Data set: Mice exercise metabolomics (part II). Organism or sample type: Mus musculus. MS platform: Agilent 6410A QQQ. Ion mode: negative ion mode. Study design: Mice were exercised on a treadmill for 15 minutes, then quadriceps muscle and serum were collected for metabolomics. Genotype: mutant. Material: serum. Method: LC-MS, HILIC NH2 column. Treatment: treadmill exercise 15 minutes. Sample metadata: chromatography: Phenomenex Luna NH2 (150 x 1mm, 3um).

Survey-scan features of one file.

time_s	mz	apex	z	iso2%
238	179.057	9.7e3	1	-
238	435.297	4.7e3	1	-
238	807.504	4.2e3	1	-
238	201.023	3.8e3	-	-
239	277.218	2.7e4	1	-
239	809.518	5.5e3	1	16
239	113.025	3.7e3	-	-
241	119.036	5.6e3	-	-
243	369.119	4.2e3	-	-
244	253.218	1.2e5	1	-
245	310.127	3.1e4	-	-
247	241.218	1.6e4	1	-
247	366.109	8.8e3	-	-
250	251.202	3.6e3	1	-
251	367.106	3.5e4	1	-
256	227.202	3.7e4	1	2
256	131.069	1.0e4	-	-
256	895.319	5.0e3	-	-
257	239.128	6.5e3	-	-
257	157.037	5.3e3	-	-
259	166.038	1.2e4	1	-
259	509.288	4.0e3	1	-
260	299.092	5.2e3	-	-
264	172.991	6.0e3	1	6
270	955.972	2.4e4	-	-
271	957.970	8.4e3	1	-
278	112.052	7.1e3	1	-
283	130.064	2.3e5	-	-
284	88.041	1.9e5	1	-
284	261.132	6.8e3	-	-
284	199.170	5.9e3	1	-
284	690.317	5.8e3	-	-
285	297.109	4.2e3	-	-
285	1083.526	3.7e3	1	43
289	131.066	1.3e4	-	-
291	283.114	1.7e4	-	-
291	472.179	8.7e3	1	9
297	116.073	1.6e4	-	-
301	291.168	8.2e3	1	-
302	897.317	3.8e3	-	-
304	188.021	6.3e3	-	-
308	293.176	1.8e4	1	3
310	329.152	3.9e3	1	38
311	196.075	5.5e3	-	-
312	179.057	9.9e3	-	-
314	164.072	3.5e4	-	-
314	146.083	8.2e3	-	-
317	203.083	1.4e4	1	-
317	165.076	3.8e3	-	-
319	114.057	1.3e4	-	-
321	171.140	6.5e3	1	-
326	148.045	9.6e3	-	-
327	292.073	7.0e3	-	-
331	242.081	6.4e3	-	-
334	139.008	5.3e3	-	-
334	316.117	3.7e3	-	-
336	377.086	3.6e4	-	-
337	379.085	1.3e4	1	-
342	378.090	5.5e3	-	-
343	883.532	6.8e3	1	-
346	882.528	1.4e4	-	-
349	157.124	3.2e4	1	-
349	880.514	1.5e4	1	-
349	848.545	6.6e3	1	26
354	818.536	4.2e3	-	-
355	135.032	1.7e4	-	-
355	212.003	5.1e3	-	-
355	856.511	4.8e3	1	-
360	834.531	5.1e5	1	25
361	892.488	4.7e3	-	-
363	978.978	6.3e3	-	-
363	805.986	4.0e3	-	-
368	832.513	2.1e4	1	-
370	810.529	3.8e4	1	-
372	812.544	2.4e4	1	27
372	820.515	7.7e3	1	-
372	830.498	7.5e3	1	-
373	791.520	5.2e3	1	-
376	599.321	3.2e4	1	7
377	806.499	7.8e4	1	25
380	143.108	6.2e3	-	-
381	788.546	1.0e5	1	-
381	791.543	3.7e3	-	-
384	786.530	4.6e4	1	-
384	782.498	4.3e3	1	-
385	130.055	2.5e4	1	1
387	848.545	2.1e4	1	21
388	619.289	2.1e4	1	-
388	784.513	3.7e3	1	-
391	247.042	1.6e4	1	-
391	261.058	4.6e3	1	-
393	760.514	1.1e4	1	26
394	824.545	4.4e3	1	20
395	329.192	2.5e4	1	8
396	249.038	6.6e3	-	-
396	452.136	5.2e3	1	15
396	488.112	4.2e3	1	53
397	758.498	3.9e3	1	-
398	243.046	6.2e3	1	-
402	175.044	1.5e4	-	-
402	820.515	3.8e3	1	-
408	145.089	4.7e3	-	-
415	956.975	5.1e3	-	-
418	61.990	4.6e3	-	-
426	321.095	1.5e4	1	13
426	149.987	6.3e3	-	-
426	357.072	4.0e3	-	-
427	182.014	6.7e4	1	6
428	268.078	5.1e3	-	-
431	267.074	3.4e4	-	-
432	303.051	7.0e3	1	-
433	172.099	4.0e3	-	-
434	115.077	6.7e3	-	-
435	173.095	6.6e3	-	-
437	139.985	5.7e3	-	-
444	483.117	4.1e3	1	-
449	242.176	3.3e4	1	2
449	278.153	4.3e3	1	40
452	541.137	3.7e3	1	-
453	180.067	4.5e4	1	-
456	514.284	1.0e4	1	13
459	247.041	1.8e4	1	-
460	539.139	9.5e3	-	-
463	182.050	3.8e3	-	-
464	261.057	4.8e3	-	-
466	181.967	5.1e3	1	42
470	286.978	6.3e3	-	-
472	271.006	2.6e4	-	-
473	271.004	2.7e4	-	-
474	521.033	1.3e4	1	23
475	537.007	4.0e3	1	-
476	646.048	5.1e3	1	-
479	628.175	9.8e3	-	-
480	1021.092	6.3e3	1	-
480	1146.107	4.4e3	-	-
485	117.056	1.3e4	-	-
488	771.478	3.7e3	-	-
490	502.050	6.3e3	-	-
492	500.053	3.0e4	-	-
493	503.046	4.3e3	1	-
494	753.075	7.7e3	1	-
495	999.111	8.1e4	-	-
495	875.097	5.0e4	-	-
495	251.019	2.5e4	-	-
495	250.024	1.8e4	-	-
495	1188.130	1.7e4	2	-
495	937.600	8.0e3	-	-
496	1187.132	1.5e4	2	-
496	1062.117	1.3e4	2	-
497	124.007	3.0e6	1	5
497	624.066	8.9e4	1	26
497	1124.125	8.1e4	1	51
497	876.093	6.9e4	1	17
497	1001.108	3.5e4	1	21
497	1186.631	2.2e4	1	70
497	1124.624	1.6e4	1	49
498	249.022	2.6e5	-	-
498	499.051	2.2e5	-	-
498	749.081	1.6e5	1	30
498	374.036	2.0e4	1	17
498	747.477	1.2e4	2	-
498	936.601	8.4e3	-	-
498	1064.616	4.0e3	-	-
499	874.096	1.9e5	-	-
499	501.048	4.5e4	-	-
499	1000.111	2.6e4	-	-
499	1061.616	2.1e4	-	-
499	1189.629	5.8e3	1	11
499	875.593	3.8e3	-	-
500	79.958	1.9e4	-	-
500	127.007	4.4e3	-	-
500	937.103	4.1e3	-	-
501	1064.114	5.7e3	-	-
504	734.470	4.1e3	2	-
507	748.484	1.4e4	1	10
509	735.476	5.1e3	2	-
512	166.018	1.5e4	-	-
514	771.062	9.8e3	-	-
514	896.076	8.8e3	1	39
515	118.051	5.9e3	-	-
517	131.083	1.1e4	1	-
518	537.006	4.4e3	-	-
519	174.088	1.2e4	-	-
520	152.002	9.0e3	1	-
521	196.028	2.7e4	1	6
521	736.484	5.9e3	2	-
523	723.980	1.1e4	-	-
523	248.972	6.1e3	-	-
523	178.018	3.6e3	-	-
524	286.978	6.2e3	-	-
525	271.004	2.5e4	-	-
526	723.478	1.2e4	-	-
531	710.469	4.3e3	2	-
531	737.995	3.8e3	-	-
533	292.059	5.1e3	1	-
534	145.062	2.3e5	1	-
534	127.052	2.0e4	-	-
534	125.000	1.9e4	-	-
534	737.492	5.3e3	1	-
536	724.484	1.5e4	2	-
